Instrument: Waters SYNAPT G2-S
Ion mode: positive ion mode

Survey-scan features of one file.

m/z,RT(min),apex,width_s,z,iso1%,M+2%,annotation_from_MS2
130.087,0.62,6.0e3,12,-,-,-,
124.088,0.62,5.7e3,20,-,-,-,
144.103,0.71,5.7e6,17,-,-,-,
166.084,0.71,5.7e4,25,-,-,-,
160.097,0.71,3.4e4,20,-,-,-,
182.058,0.71,3.1e4,25,-,-,-,
274.952,0.71,5.4e3,20,-,-,-,
158.118,0.77,1.2e4,12,-,-,-,
100.076,0.77,1.1e4,17,-,-,-,
156.077,0.77,5.3e3,22,-,-,-,
167.057,0.85,2.2e4,13,-,-,-,
236.998,0.85,2.1e4,20,1,8,-,
252.972,0.85,5.8e3,17,-,-,-,
226.119,0.85,5.4e3,17,-,-,-,
152.032,0.85,4.6e3,13,-,-,-,
132.988,0.85,4.6e3,20,-,-,-,
205.126,0.85,4.1e3,13,-,-,-,
230.990,0.85,3.7e3,13,-,-,-,
142.087,0.85,3.1e3,20,-,-,-,
356.949,0.85,3.0e3,17,-,-,-,
130.050,0.85,2.8e3,28,-,-,-,
229.155,0.91,1.9e5,45,1,10,1,
215.016,0.91,1.2e5,17,1,5,1,
166.073,0.91,7.6e4,17,1,7,-,C6H8N5O+
423.008,0.91,1.1e4,17,-,-,-,
393.983,0.91,7.9e3,17,-,-,-,
201.956,0.91,7.1e3,20,-,-,-,
149.046,0.91,5.6e3,20,-,-,-,
137.046,0.91,5.2e3,17,-,-,-,
314.085,0.91,4.3e3,20,-,-,-,
124.050,0.91,2.8e3,20,-,-,-,
136.076,0.99,2.3e4,12,-,-,-,
262.128,0.99,1.7e4,15,1,12,-,
123.045,0.99,1.4e4,12,-,-,-,
165.055,0.99,1.4e4,12,-,-,-,
119.050,0.99,1.2e4,12,-,-,-,
182.081,0.99,1.2e4,15,-,-,-,
202.119,0.99,9.9e3,15,-,-,-,
147.045,0.99,8.7e3,12,-,-,-,
215.139,0.99,5.1e3,15,-,-,-,
